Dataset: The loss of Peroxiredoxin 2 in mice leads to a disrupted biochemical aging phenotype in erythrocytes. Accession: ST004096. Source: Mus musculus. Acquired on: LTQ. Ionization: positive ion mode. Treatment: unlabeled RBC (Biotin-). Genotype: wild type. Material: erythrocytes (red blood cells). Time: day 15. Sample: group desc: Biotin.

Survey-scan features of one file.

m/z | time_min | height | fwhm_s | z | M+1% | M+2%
412.0 | 0.28 | 1.2e4 | 5 | - | - | -
411.6 | 0.30 | 1.5e4 | 6 | - | - | -
411.5 | 0.43 | 1.5e4 | 6 | - | - | -
234.1 | 0.53 | 4.3e4 | 4 | - | - | -
167.0 | 0.53 | 7.7e4 | 4 | - | - | -
139.0 | 0.53 | 4.8e4 | 4 | - | - | -
136.3 | 0.53 | 3.4e4 | 7 | - | - | -
164.2 | 0.53 | 2.9e4 | 4 | - | - | -
179.0 | 0.53 | 2.6e4 | 4 | - | - | -
104.4 | 0.53 | 1.3e4 | 3 | - | - | -
150.3 | 0.54 | 5.0e4 | 4 | - | - | -
124.0 | 0.54 | 5.0e4 | 4 | - | - | -
166.1 | 0.54 | 4.6e4 | 4 | - | - | -
121.0 | 0.54 | 4.4e4 | 4 | - | - | -
120.1 | 0.54 | 2.0e4 | 4 | - | - | -
134.1 | 0.54 | 1.5e4 | 4 | - | - | -
152.1 | 0.55 | 5.4e4 | 6 | - | - | -
149.0 | 0.55 | 4.1e4 | 4 | - | - | -
235.1 | 0.55 | 1.5e4 | 4 | - | - | -
132.3 | 0.55 | 1.3e4 | 3 | - | - | -
299.2 | 0.55 | 1.3e4 | 7 | - | - | -
163.0 | 0.56 | 2.2e4 | 5 | - | - | -
216.3 | 0.56 | 1.2e4 | 4 | - | - | -
164.9 | 0.56 | 6.7e4 | 4 | - | - | -
138.1 | 0.56 | 2.9e4 | 4 | - | - | -
273.1 | 0.58 | 1.4e4 | 3 | - | - | -
237.1 | 0.58 | 1.5e4 | 4 | - | - | -
356.8 | 0.58 | 1.5e4 | 4 | - | - | -
440.7 | 0.58 | 1.1e4 | 3 | - | - | -
174.3 | 0.59 | 2.5e4 | 2 | - | - | -
372.8 | 0.59 | 1.8e4 | 2 | 1 | 31 | -
388.8 | 0.59 | 1.4e4 | 2 | - | - | -
289.0 | 0.59 | 1.3e4 | 2 | - | - | -
305.1 | 0.59 | 1.3e4 | 3 | - | - | -
233.2 | 0.59 | 1.1e4 | 2 | - | - | -
582.7 | 0.60 | 2.3e4 | 4 | - | - | -
141.2 | 0.60 | 1.9e4 | 5 | - | - | -
417.4 | 0.61 | 9.8e4 | 5 | - | - | -
298.2 | 0.61 | 7.0e4 | 6 | - | - | -
750.0 | 0.61 | 2.5e4 | 2 | - | - | -
145.1 | 0.61 | 2.2e4 | 11 | - | - | -
343.7 | 0.61 | 1.8e4 | 3 | - | - | -
434.3 | 0.61 | 1.3e4 | 5 | - | - | -
751.6 | 0.61 | 1.3e4 | 2 | - | - | -
598.6 | 0.62 | 6.9e4 | 4 | - | - | -
666.6 | 0.62 | 3.9e4 | 4 | - | - | -
206.3 | 0.62 | 3.4e4 | 2 | - | - | -
768.6 | 0.62 | 3.0e4 | 4 | - | - | -
690.7 | 0.62 | 1.6e4 | 2 | - | - | -
188.1 | 0.62 | 1.1e4 | 7 | - | - | -
870.4 | 0.62 | 1.1e4 | 5 | - | - | -
614.6 | 0.62 | 9.8e4 | 4 | - | - | -
632.6 | 0.62 | 5.5e4 | 3 | - | - | -
548.7 | 0.62 | 4.1e4 | 3 | - | - | -
396.7 | 0.62 | 3.8e4 | 4 | - | - | -
479.7 | 0.62 | 2.3e4 | 4 | - | - | -
786.6 | 0.62 | 1.4e4 | 3 | - | - | -
820.6 | 0.62 | 1.3e4 | 3 | - | - | -
555.7 | 0.62 | 1.2e4 | 4 | 1 | 32 | -
682.6 | 0.63 | 7.2e4 | 4 | - | - | -
648.5 | 0.63 | 6.4e4 | 3 | 1 | 31 | -
750.6 | 0.63 | 5.1e4 | 3 | 1 | 43 | -
882.4 | 0.63 | 4.6e4 | 3 | - | - | -
746.4 | 0.63 | 4.1e4 | 3 | - | - | -
680.5 | 0.63 | 3.8e4 | 3 | - | - | -
833.9 | 0.63 | 3.5e4 | 3 | - | - | -
734.6 | 0.63 | 2.8e4 | 4 | - | - | -
824.8 | 0.63 | 2.5e4 | 2 | 1 | 66 | 30
684.6 | 0.63 | 2.3e4 | 4 | - | - | -
723.6 | 0.63 | 1.9e4 | 2 | - | - | -
655.4 | 0.63 | 1.8e4 | 3 | - | - | -
802.5 | 0.63 | 1.7e4 | 5 | 1 | 39 | -
926.6 | 0.63 | 1.4e4 | 2 | - | - | -
706.8 | 0.63 | 1.3e4 | 3 | - | - | -
566.8 | 0.63 | 1.1e4 | 4 | - | - | -
698.5 | 0.64 | 9.4e4 | 3 | 1 | 31 | -
782.5 | 0.64 | 9.2e4 | 3 | - | - | -
530.7 | 0.64 | 8.5e4 | 4 | 1 | 14 | 29
344.8 | 0.64 | 8.3e4 | 3 | - | - | -
766.5 | 0.64 | 8.0e4 | 5 | 1 | 44 | -
866.5 | 0.64 | 7.6e4 | 2 | - | - | -
496.7 | 0.64 | 7.6e4 | 3 | 1 | 20 | -
716.5 | 0.64 | 6.4e4 | 3 | 1 | 39 | -
580.6 | 0.64 | 6.1e4 | 3 | 1 | 35 | -
814.4 | 0.64 | 5.8e4 | 2 | 1 | 51 | -
526.6 | 0.64 | 5.0e4 | 3 | 1 | 33 | -
700.6 | 0.64 | 4.8e4 | 3 | 1 | 15 | 28
834.5 | 0.64 | 4.5e4 | 3 | 1 | 30 | -
816.5 | 0.64 | 4.3e4 | 2 | 1 | 40 | -
444.6 | 0.64 | 4.2e4 | 2 | - | - | -
514.7 | 0.64 | 3.9e4 | 4 | - | - | -
748.6 | 0.64 | 3.7e4 | 2 | - | - | -
616.7 | 0.64 | 3.6e4 | 3 | - | - | -
934.4 | 0.64 | 3.5e4 | 2 | - | - | -
678.5 | 0.64 | 3.4e4 | 3 | - | - | -
852.5 | 0.64 | 3.4e4 | 3 | - | - | -
884.4 | 0.64 | 3.3e4 | 2 | 1 | 41 | -
918.4 | 0.64 | 3.1e4 | 3 | 1 | 63 | -
832.4 | 0.64 | 3.0e4 | 2 | - | - | -
706.4 | 0.64 | 2.7e4 | 3 | 1 | 66 | -
790.9 | 0.64 | 2.7e4 | 3 | - | - | -
842.4 | 0.64 | 2.6e4 | 3 | - | - | -
680.0 | 0.64 | 2.1e4 | 3 | - | - | -
840.7 | 0.64 | 2.0e4 | 4 | - | - | -
672.7 | 0.64 | 2.0e4 | 3 | - | - | -
613.6 | 0.64 | 1.9e4 | 2 | - | - | -
229.2 | 0.64 | 1.9e4 | 4 | - | - | -
571.6 | 0.64 | 1.8e4 | 3 | 1 | 45 | -
901.7 | 0.64 | 1.8e4 | 2 | - | - | -
588.6 | 0.64 | 1.8e4 | 3 | 1 | 45 | -
623.2 | 0.64 | 1.7e4 | 3 | - | - | -
780.5 | 0.64 | 1.6e4 | 3 | - | - | -
970.4 | 0.64 | 1.5e4 | 3 | - | - | -
239.1 | 0.64 | 1.5e4 | 6 | - | - | -
917.3 | 0.64 | 1.5e4 | 2 | - | - | -
628.5 | 0.64 | 1.4e4 | 3 | - | - | -
622.5 | 0.64 | 1.4e4 | 3 | - | - | -
458.6 | 0.64 | 1.3e4 | 5 | - | - | -
801.2 | 0.64 | 1.2e4 | 3 | - | - | -
629.4 | 0.64 | 1.2e4 | 3 | - | - | -
893.5 | 0.64 | 1.1e4 | 2 | - | - | -
959.4 | 0.64 | 1.1e4 | 2 | - | - | -
986.5 | 0.64 | 1.1e4 | 2 | - | - | -
442.6 | 0.64 | 9.4e4 | 3 | - | - | -
662.5 | 0.64 | 9.3e4 | 3 | 1 | 28 | -
594.4 | 0.64 | 8.7e4 | 3 | 1 | 20 | -
512.6 | 0.64 | 8.0e4 | 3 | 1 | 13 | -
360.8 | 0.64 | 8.0e4 | 3 | - | - | -
294.9 | 0.64 | 8.0e4 | 4 | - | - | -
730.4 | 0.64 | 7.7e4 | 3 | 1 | 35 | -
732.5 | 0.64 | 7.6e4 | 2 | 1 | 27 | -
378.7 | 0.64 | 6.8e4 | 5 | 1 | 17 | 22
446.8 | 0.64 | 6.4e4 | 5 | - | - | -
784.5 | 0.64 | 6.0e4 | 4 | - | - | -
211.2 | 0.64 | 5.5e4 | 4 | - | - | -
374.6 | 0.64 | 5.5e4 | 3 | - | - | -
664.5 | 0.64 | 5.5e4 | 4 | 1 | 49 | -
528.5 | 0.64 | 4.5e4 | 2 | - | - | -
292.9 | 0.64 | 4.3e4 | 2 | - | - | -
764.5 | 0.64 | 4.0e4 | 2 | 1 | 71 | -
596.6 | 0.64 | 4.0e4 | 3 | - | - | -
548.0 | 0.64 | 3.9e4 | 1 | - | - | -
428.1 | 0.64 | 3.8e4 | 2 | - | - | -
902.5 | 0.64 | 3.3e4 | 3 | - | - | -
851.6 | 0.64 | 3.2e4 | 3 | - | - | -
681.5 | 0.64 | 3.2e4 | 2 | - | - | -
615.8 | 0.64 | 3.2e4 | 3 | - | - | -
756.7 | 0.64 | 2.7e4 | 2 | - | - | -
650.6 | 0.64 | 2.5e4 | 2 | - | - | -
654.8 | 0.64 | 2.5e4 | 4 | - | - | -
936.5 | 0.64 | 2.5e4 | 3 | - | - | -
791.5 | 0.64 | 2.4e4 | 3 | 1 | 64 | -
874.6 | 0.64 | 2.4e4 | 2 | 1 | 39 | -
570.6 | 0.64 | 2.3e4 | 2 | - | - | -
886.5 | 0.64 | 2.3e4 | 3 | - | - | -
604.6 | 0.64 | 2.2e4 | 3 | - | - | -
605.6 | 0.64 | 2.2e4 | 3 | - | - | -
430.8 | 0.64 | 2.2e4 | 4 | 1 | 43 | -
694.4 | 0.64 | 2.2e4 | 2 | - | - | -
822.2 | 0.64 | 2.1e4 | 2 | - | - | -
724.7 | 0.64 | 2.1e4 | 2 | - | - | -
673.8 | 0.64 | 2.0e4 | 3 | - | - | -
722.6 | 0.64 | 2.0e4 | 3 | - | - | -
587.8 | 0.64 | 1.8e4 | 2 | - | - | -
708.6 | 0.64 | 1.8e4 | 3 | - | - | -
713.7 | 0.64 | 1.8e4 | 3 | - | - | -
909.6 | 0.64 | 1.7e4 | 2 | 1 | 46 | -
668.7 | 0.64 | 1.7e4 | 3 | - | - | -
804.5 | 0.64 | 1.7e4 | 1 | - | - | -
809.7 | 0.64 | 1.7e4 | 3 | - | - | -
787.7 | 0.64 | 1.6e4 | 2 | - | - | -
806.6 | 0.64 | 1.6e4 | 3 | - | - | -
634.6 | 0.64 | 1.4e4 | 3 | - | - | -
689.6 | 0.64 | 1.3e4 | 3 | - | - | -
860.6 | 0.64 | 1.3e4 | 3 | - | - | -
362.2 | 0.64 | 1.2e4 | 3 | - | - | -
536.5 | 0.64 | 1.1e4 | 2 | - | - | -
624.7 | 0.64 | 1.1e4 | 5 | - | - | -
539.0 | 0.64 | 1.1e4 | 3 | - | - | -
433.2 | 0.65 | 7.5e4 | 5 | - | - | -
400.8 | 0.65 | 5.0e4 | 1 | - | - | -
213.1 | 0.65 | 4.1e4 | 1 | - | - | -
652.6 | 0.65 | 3.9e4 | 1 | - | - | -
418.5 | 0.65 | 3.8e4 | 2 | 1 | 22 | -
752.5 | 0.65 | 3.5e4 | 2 | - | - | -
155.0 | 0.65 | 3.4e4 | 6 | - | - | -
758.5 | 0.65 | 3.3e4 | 1 | 1 | 33 | -
584.5 | 0.65 | 3.3e4 | 1 | - | - | -
620.7 | 0.65 | 3.3e4 | 2 | 1 | 36 | -
362.8 | 0.65 | 3.3e4 | 4 | - | - | -
552.6 | 0.65 | 3.1e4 | 1 | - | - | -
657.6 | 0.65 | 3.0e4 | 3 | - | - | -
668.3 | 0.65 | 3.0e4 | 3 | - | - | -
670.7 | 0.65 | 2.8e4 | 3 | - | - | -
600.8 | 0.65 | 2.7e4 | 2 | - | - | -
500.6 | 0.65 | 2.7e4 | 1 | - | - | -
773.4 | 0.65 | 2.7e4 | 1 | - | - | -
683.7 | 0.65 | 2.6e4 | 2 | - | - | -
265.0 | 0.65 | 2.6e4 | 1 | - | - | -
774.6 | 0.65 | 2.6e4 | 2 | 1 | 54 | -
610.5 | 0.65 | 2.6e4 | 3 | - | - | -
636.3 | 0.65 | 2.6e4 | 2 | - | - | -
772.2 | 0.65 | 2.5e4 | 1 | - | - | -
540.0 | 0.65 | 2.5e4 | 2 | - | - | -
718.6 | 0.65 | 2.4e4 | 3 | 1 | 54 | -
516.6 | 0.65 | 2.4e4 | 1 | - | - | -
542.7 | 0.65 | 2.2e4 | 2 | - | - | -
770.4 | 0.65 | 2.2e4 | 3 | - | - | -
691.5 | 0.65 | 2.1e4 | 2 | - | - | -
806.3 | 0.65 | 2.1e4 | 2 | - | - | -
813.7 | 0.65 | 2.0e4 | 2 | - | - | -
518.8 | 0.65 | 2.0e4 | 2 | - | - | -
633.5 | 0.65 | 2.0e4 | 3 | - | - | -
344.0 | 0.65 | 1.9e4 | 3 | - | - | -
836.7 | 0.65 | 1.9e4 | 4 | - | - | -
827.4 | 0.65 | 1.9e4 | 2 | 1 | 60 | -
688.5 | 0.65 | 1.8e4 | 2 | - | - | -
503.8 | 0.65 | 1.8e4 | 2 | - | - | -
575.7 | 0.65 | 1.7e4 | 1 | - | - | -
676.6 | 0.65 | 1.7e4 | 3 | - | - | -
599.9 | 0.65 | 1.7e4 | 1 | - | - | -
304.0 | 0.65 | 1.5e4 | 3 | - | - | -
644.6 | 0.65 | 1.5e4 | 3 | - | - | -
604.0 | 0.65 | 1.5e4 | 3 | - | - | -
721.0 | 0.65 | 1.5e4 | 2 | - | - | -
626.5 | 0.65 | 1.5e4 | 2 | - | - | -
559.7 | 0.65 | 1.5e4 | 1 | - | - | -
677.8 | 0.65 | 1.5e4 | 1 | - | - | -
762.8 | 0.65 | 1.5e4 | 3 | - | - | -
541.8 | 0.65 | 1.4e4 | 1 | - | - | -
267.2 | 0.65 | 1.4e4 | 2 | - | - | -
482.7 | 0.65 | 1.3e4 | 2 | - | - | -
810.4 | 0.65 | 1.3e4 | 2 | - | - | -
520.9 | 0.65 | 1.1e4 | 4 | - | - | -
446.1 | 0.65 | 1.1e4 | 3 | - | - | -
364.9 | 0.65 | 1.1e4 | 2 | - | - | -
481.9 | 0.65 | 1.1e4 | 1 | - | - | -
164.0 | 0.65 | 8.6e4 | 2 | - | - | -
399.2 | 0.65 | 7.0e4 | 1 | - | - | -
253.0 | 0.65 | 6.5e4 | 2 | - | - | -
246.2 | 0.65 | 6.4e4 | 1 | - | - | -
248.9 | 0.65 | 5.0e4 | 2 | - | - | -
165.1 | 0.65 | 4.9e4 | 2 | - | - | -
128.1 | 0.65 | 4.8e4 | 1 | - | - | -
197.1 | 0.65 | 4.5e4 | 3 | - | - | -
113.0 | 0.65 | 4.3e4 | 2 | - | - | -
156.1 | 0.65 | 4.2e4 | 1 | - | - | -
166.1 | 0.65 | 4.1e4 | 2 | - | - | -
232.9 | 0.65 | 4.0e4 | 1 | - | - | -
301.0 | 0.65 | 3.6e4 | 1 | 1 | 26 | -
348.7 | 0.65 | 3.4e4 | 1 | - | - | -
384.7 | 0.65 | 3.2e4 | 2 | 1 | 13 | -
136.1 | 0.65 | 3.1e4 | 2 | - | - | -
178.1 | 0.65 | 2.9e4 | 1 | - | - | -
144.1 | 0.65 | 2.8e4 | 3 | - | - | -
251.1 | 0.65 | 2.8e4 | 6 | - | - | -
161.1 | 0.65 | 2.8e4 | 1 | - | - | -
297.0 | 0.65 | 2.4e4 | 1 | - | - | -
322.0 | 0.65 | 2.2e4 | 2 | - | - | -
503.1 | 0.65 | 2.1e4 | 2 | - | - | -
574.0 | 0.65 | 2.1e4 | 2 | - | - | -
504.9 | 0.65 | 2.0e4 | 2 | - | - | -
235.0 | 0.65 | 1.9e4 | 2 | - | - | -
270.3 | 0.65 | 1.8e4 | 3 | - | - | -
641.8 | 0.65 | 1.7e4 | 3 | - | - | -
371.9 | 0.65 | 1.6e4 | 1 | - | - | -
476.9 | 0.65 | 1.6e4 | 2 | - | - | -
460.8 | 0.65 | 1.6e4 | 1 | - | - | -
112.3 | 0.65 | 1.6e4 | 3 | - | - | -
318.1 | 0.65 | 1.6e4 | 2 | - | - | -
402.8 | 0.65 | 1.5e4 | 1 | - | - | -
592.0 | 0.65 | 1.5e4 | 2 | - | - | -
319.0 | 0.65 | 1.4e4 | 2 | - | - | -
346.5 | 0.65 | 1.4e4 | 5 | - | - | -
386.0 | 0.65 | 1.4e4 | 2 | - | - | -
549.8 | 0.65 | 1.2e4 | 3 | - | - | -
436.9 | 0.65 | 1.2e4 | 2 | - | - | -
281.0 | 0.65 | 1.2e4 | 3 | - | - | -
133.1 | 0.66 | 6.6e4 | 4 | - | - | -
143.1 | 0.66 | 4.3e4 | 2 | - | - | -
172.1 | 0.66 | 3.8e4 | 5 | - | - | -
115.1 | 0.66 | 3.0e4 | 2 | - | - | -
142.2 | 0.66 | 1.8e4 | 3 | - | - | -
215.1 | 0.66 | 1.5e4 | 15 | - | - | -
256.4 | 0.66 | 1.4e4 | 2 | - | - | -
408.9 | 0.66 | 1.3e4 | 3 | - | - | -
345.9 | 0.66 | 1.2e4 | 3 | - | - | -
329.9 | 0.66 | 1.2e4 | 2 | - | - | -
445.1 | 0.66 | 1.1e4 | 2 | - | - | -
307.9 | 0.67 | 2.9e4 | 2 | - | - | -
224.1 | 0.67 | 2.6e4 | 2 | - | - | -
216.1 | 0.67 | 2.2e4 | 3 | - | - | -
263.1 | 0.67 | 1.4e4 | 3 | - | - | -
131.0 | 0.67 | 9.2e4 | 5 | - | - | -
117.0 | 0.67 | 8.0e4 | 4 | - | - | -
313.0 | 0.67 | 5.0e4 | 2 | - | - | -
320.9 | 0.67 | 3.4e4 | 2 | - | - | -
383.2 | 0.67 | 3.3e4 | 1 | - | - | -
383.8 | 0.67 | 3.3e4 | 4 | - | - | -
228.1 | 0.67 | 3.3e4 | 4 | - | - | -
225.1 | 0.67 | 3.3e4 | 4 | - | - | -
309.1 | 0.67 | 2.3e4 | 2 | - | - | -
160.2 | 0.67 | 2.0e4 | 1 | - | - | -
370.6 | 0.67 | 1.6e4 | 4 | - | - | -
268.1 | 0.68 | 7.5e4 | 3 | - | - | -
471.8 | 0.68 | 3.9e4 | 3 | - | - | -
334.7 | 0.68 | 2.7e4 | 2 | - | - | -
306.9 | 0.68 | 2.2e4 | 4 | - | - | -
154.1 | 0.68 | 1.4e4 | 9 | - | - | -
471.1 | 0.68 | 1.2e4 | 2 | - | - | -
212.2 | 0.68 | 1.2e4 | 5 | - | - | -
338.1 | 0.69 | 6.1e4 | 4 | - | - | -
173.1 | 0.69 | 4.1e4 | 6 | - | - | -
219.2 | 0.69 | 4.0e4 | 3 | - | - | -
373.3 | 0.69 | 3.0e4 | 6 | - | - | -
101.2 | 0.69 | 2.2e4 | 8 | - | - | -
267.0 | 0.69 | 1.5e4 | 4 | - | - | -
291.1 | 0.69 | 1.2e4 | 2 | - | - | -
193.1 | 0.69 | 9.6e4 | 2 | 1 | 13 | -
472.7 | 0.69 | 8.5e4 | 3 | 1 | 22 | 11
248.1 | 0.69 | 4.9e4 | 3 | - | - | -
355.0 | 0.69 | 2.2e4 | 4 | - | - | -
360.0 | 0.69 | 2.2e4 | 2 | - | - | -
283.1 | 0.69 | 1.2e4 | 18 | - | - | -
371.2 | 0.69 | 1.2e4 | 7 | - | - | -
181.2 | 0.70 | 7.8e4 | 8 | - | - | -
182.2 | 0.70 | 2.9e4 | 7 | - | - | -
200.2 | 0.70 | 1.4e4 | 9 | - | - | -
419.1 | 0.70 | 1.2e4 | 3 | - | - | -
121.2 | 0.71 | 4.7e4 | 2 | 1 | 16 | -
187.1 | 0.71 | 4.3e4 | 4 | - | - | -
278.2 | 0.71 | 2.7e4 | 3 | - | - | -
234.1 | 0.71 | 1.2e4 | 2 | - | - | -
346.0 | 0.71 | 1.9e4 | 3 | - | - | -
130.3 | 0.72 | 2.7e4 | 8 | - | - | -
138.1 | 0.73 | 4.8e4 | 2 | - | - | -
453.8 | 0.73 | 1.4e4 | 3 | - | - | -
454.9 | 0.74 | 4.1e4 | 2 | 1 | 15 | -
323.2 | 0.74 | 3.1e4 | 3 | - | - | -
272.1 | 0.75 | 3.4e4 | 2 | - | - | -
271.1 | 0.75 | 1.2e4 | 5 | - | - | -
379.3 | 0.76 | 1.8e4 | 3 | 1 | 24 | 15
310.1 | 0.76 | 5.6e4 | 5 | 1 | 22 | 8
509.9 | 0.76 | 1.5e4 | 2 | 1 | 42 | -
244.1 | 0.77 | 4.9e4 | 2 | - | - | -
214.2 | 0.77 | 1.2e4 | 7 | - | - | -
369.3 | 0.78 | 4.5e4 | 10 | 1 | 35 | -
344.8 | 0.78 | 3.3e4 | 2 | - | - | -
263.1 | 0.78 | 1.1e4 | 3 | - | - | -
144.2 | 0.79 | 3.6e4 | 2 | - | - | -
252.1 | 0.80 | 3.0e4 | 3 | 1 | 30 | 13
686.1 | 0.80 | 1.7e4 | 2 | - | - | -
268.1 | 0.80 | 4.6e4 | 3 | - | - | -
296.1 | 0.80 | 1.1e4 | 5 | - | - | -
246.1 | 0.83 | 5.4e4 | 7 | 1 | 24 | -
346.0 | 0.83 | 2.9e4 | 6 | 1 | 20 | -
324.3 | 0.83 | 4.7e4 | 28 | - | - | -
430.9 | 0.83 | 4.4e4 | 2 | 1 | 15 | -
335.1 | 0.83 | 2.9e4 | 3 | - | - | -
269.1 | 0.84 | 3.2e4 | 2 | - | - | -
175.2 | 0.84 | 2.7e4 | 4 | - | - | -
291.9 | 0.85 | 3.8e4 | 3 | - | - | -
293.1 | 0.85 | 2.9e4 | 7 | - | - | -
308.9 | 0.85 | 2.5e4 | 3 | - | - | -
235.1 | 0.85 | 1.6e4 | 8 | - | - | -
330.1 | 0.85 | 1.4e4 | 4 | - | - | -
315.1 | 0.86 | 1.7e4 | 6 | - | - | -
198.1 | 0.88 | 6.1e4 | 3 | - | - | -
336.1 | 0.89 | 1.9e4 | 3 | 1 | 32 | -
200.2 | 0.89 | 1.4e4 | 3 | - | - | -
578.0 | 0.89 | 1.3e4 | 3 | 1 | 15 | -
278.1 | 0.90 | 8.6e4 | 2 | - | - | -
245.1 | 0.91 | 1.2e4 | 7 | - | - | -
248.2 | 0.91 | 4.2e4 | 2 | - | - | -
249.1 | 0.93 | 3.0e4 | 3 | 1 | 21 | -
277.1 | 0.96 | 2.9e4 | 2 | - | - | -
274.2 | 0.96 | 1.3e4 | 2 | - | - | -
174.1 | 0.96 | 1.2e4 | 8 | - | - | -
231.1 | 0.97 | 3.4e4 | 2 | 1 | 27 | -
216.2 | 0.98 | 1.3e4 | 3 | - | - | -
219.1 | 1.00 | 7.4e4 | 2 | - | - | -
162.1 | 1.00 | 3.0e4 | 2 | - | - | -
224.1 | 1.00 | 1.4e4 | 3 | - | - | -
240.1 | 1.00 | 1.1e4 | 3 | - | - | -
133.1 | 1.00 | 4.6e4 | 2 | - | - | -
484.3 | 1.00 | 3.9e4 | 4 | 1 | 25 | 10
526.9 | 1.00 | 2.8e4 | 10 | - | - | -
218.2 | 1.00 | 1.4e4 | 4 | - | - | -
234.1 | 1.01 | 1.7e4 | 11 | - | - | -
244.1 | 1.02 | 1.7e4 | 3 | - | - | -
186.1 | 1.03 | 3.9e4 | 6 | - | - | -
130.1 | 1.03 | 4.5e4 | 2 | - | - | -
121.1 | 1.03 | 2.4e4 | 16 | - | - | -
428.1 | 1.05 | 4.7e4 | 11 | - | - | -
164.1 | 1.08 | 1.4e4 | 16 | - | - | -
535.3 | 1.09 | 2.0e4 | 2 | 1 | 20 | 25
208.1 | 1.09 | 1.4e4 | 3 | - | - | -
275.3 | 1.09 | 1.1e4 | 2 | - | - | -
563.7 | 1.09 | 5.8e4 | 3 | 1 | 30 | -
229.9 | 1.09 | 5.1e4 | 2 | - | - | -
